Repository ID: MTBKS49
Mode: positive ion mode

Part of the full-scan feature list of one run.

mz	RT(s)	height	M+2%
611.468	995	5.9e1	-
524.452	995	5.7e1	-
589.481	995	3.5e1	-
102.076	996	8.0e1	-
640.282	996	3.7e1	-
814.573	997	9.7e1	-
571.439	999	1.3e2	-
377.219	999	1.1e2	-
755.476	999	4.9e1	-
167.033	1000	1.1e2	-
261.148	1000	4.6e1	-
700.569	1000	4.2e1	-
655.287	1001	3.9e1	-
700.582	1001	3.7e1	-
259.186	1001	6.1e1	-
840.597	1001	5.0e1	-
182.190	1002	3.4e1	-
259.191	1002	7.7e1	-
129.056	1002	6.3e1	-
621.269	1009	5.4e1	-
190.961	1012	3.5e1	-
560.441	1013	5.0e1	-
739.531	1013	9.4e1	-
743.484	1013	5.9e1	-
759.436	1013	4.3e1	-
610.185	1015	6.1e1	-
611.197	1015	5.4e1	-
720.413	1016	7.1e1	-
609.301	1016	6.9e1	-
699.456	1016	5.9e1	-
605.371	1016	4.2e1	-
502.360	1016	4.0e1	-
740.506	1016	3.6e1	-
787.475	1016	8.5e1	-
748.503	1016	5.2e1	-
658.413	1016	5.1e1	-
831.579	1017	1.1e2	-
778.549	1017	1.0e2	-
309.235	1017	5.8e1	-
308.231	1017	1.2e2	-
847.572	1017	9.8e1	-
747.519	1017	7.5e1	-
353.264	1017	3.7e1	-
333.246	1017	3.6e1	-
828.560	1017	3.5e1	-
849.586	1018	6.0e1	-
926.588	1018	5.9e1	-
233.190	1018	5.5e1	-
836.561	1018	4.7e1	-
588.191	1018	3.9e1	-
515.371	1018	5.5e1	-
834.579	1019	1.2e2	-
848.593	1019	1.2e2	-
729.500	1019	1.1e2	-
826.551	1019	1.0e2	22
469.277	1019	4.6e1	-
926.600	1019	4.4e1	-
626.481	1019	3.5e1	-
831.574	1019	9.3e1	-
583.438	1019	5.5e1	-
808.554	1019	3.6e1	-
461.327	1020	1.1e2	-
1084.849	1020	9.7e1	34
337.272	1020	5.8e1	-
779.555	1020	4.6e1	-
333.242	1020	3.9e1	-
321.314	1020	4.7e1	-
340.353	1021	1.1e2	-
811.550	1021	3.9e1	-
810.536	1021	8.2e1	-
767.543	1021	7.8e1	-
609.308	1021	6.0e1	-
787.463	1021	5.3e1	-
462.330	1021	3.7e1	-
541.391	1022	1.4e2	22
501.359	1022	1.4e2	-
658.423	1022	8.2e1	-
743.442	1022	5.1e1	-
772.495	1022	4.6e1	-
663.396	1022	3.9e1	-
698.446	1022	1.2e2	-
952.606	1022	1.1e2	-
720.419	1022	6.8e1	-
611.186	1022	3.5e1	-
309.223	1023	3.9e1	-
606.286	1023	1.3e2	-
536.172	1023	5.1e1	-
568.437	1023	5.0e1	-
454.421	1023	4.8e1	-
610.185	1024	5.3e1	-
188.956	1024	3.6e1	-
957.629	1025	6.0e1	-
976.555	1025	5.0e1	-
929.592	1025	5.4e1	-
848.515	1026	4.5e1	-
149.025	1027	4.5e1	-
570.440	1027	4.3e1	-
391.280	1028	1.1e2	-
336.259	1028	7.3e1	-
977.554	1028	4.1e1	-
1044.507	1028	3.8e1	-
930.580	1028	3.4e1	-
267.268	1029	9.1e1	-
529.392	1029	8.7e1	-
1045.499	1029	7.8e1	19
336.263	1029	7.6e1	-
853.424	1029	7.2e1	-
621.277	1029	6.9e1	-
848.503	1029	6.7e1	-
609.302	1029	6.3e1	-
371.319	1029	5.7e1	-
982.653	1029	5.2e1	-
769.485	1029	4.8e1	-
125.132	1029	4.6e1	-
961.597	1029	4.2e1	-
639.282	1029	4.1e1	-
182.191	1029	4.1e1	-
589.482	1029	3.5e1	-
975.553	1029	1.3e2	-
111.118	1029	8.3e1	-
596.479	1029	7.3e1	-
429.371	1029	7.1e1	-
980.633	1029	5.8e1	-
1044.498	1029	4.5e1	-
933.540	1029	4.0e1	-
324.326	1029	3.9e1	-
419.317	1030	1.1e2	-
142.098	1030	6.7e1	-
445.361	1030	6.4e1	-
616.493	1030	4.4e1	-
757.518	1030	3.4e1	-
234.961	1031	4.4e1	-
236.964	1031	3.7e1	-
595.475	1031	1.2e2	-
102.074	1033	7.5e1	-
106.908	1034	9.9e1	-
517.304	1034	6.6e1	-
102.092	1034	3.5e1	-
929.580	1034	7.4e1	-
234.966	1034	4.4e1	-
848.500	1035	6.6e1	-
336.267	1035	5.7e1	-
190.960	1036	5.5e1	-
569.422	1037	8.6e1	-
327.253	1037	6.2e1	-
108.907	1038	9.3e1	-
188.959	1038	4.7e1	-
928.574	1039	1.3e2	-
849.500	1039	5.7e1	-
570.429	1039	3.7e1	-
888.533	1040	8.2e1	-
391.282	1041	4.7e1	-
930.584	1041	3.6e1	-
848.508	1042	9.2e1	-
236.966	1042	3.6e1	-
234.962	1042	3.6e1	-
889.531	1042	4.4e1	-
764.545	1043	8.8e1	-
763.522	1043	4.4e1	-
663.456	1044	6.0e1	-
849.514	1045	4.0e1	-
234.969	1045	3.5e1	-
608.303	1045	8.2e1	-
309.240	1046	1.2e2	-
787.481	1046	1.0e2	-
720.417	1046	3.8e1	-
855.422	1046	1.1e2	93
740.503	1046	1.1e2	-
698.450	1046	7.9e1	-
570.447	1046	6.1e1	-
658.427	1046	4.9e1	-
660.429	1046	4.5e1	-
700.465	1047	8.1e1	-
503.364	1047	6.0e1	-
769.547	1047	4.6e1	-
770.574	1047	3.9e1	-
591.494	1047	3.6e1	-
337.272	1047	6.8e1	-
102.092	1048	3.8e1	-
182.188	1048	3.7e1	-
569.425	1049	1.5e2	-
529.389	1049	1.4e2	-
336.264	1049	1.2e2	-
818.584	1049	1.1e2	-
651.414	1049	3.8e1	-
489.358	1050	1.1e2	16
838.577	1050	6.5e1	-
731.462	1050	5.3e1	-
859.605	1050	5.2e1	-
796.557	1050	3.7e1	-
748.456	1050	6.6e1	-
673.433	1050	5.3e1	-
633.405	1050	4.8e1	-
815.508	1050	3.8e1	-
726.479	1051	1.2e2	-
686.453	1051	1.0e2	-
787.455	1051	4.0e1	-
789.472	1051	3.6e1	-
960.583	1053	3.8e1	-
234.964	1054	4.8e1	-
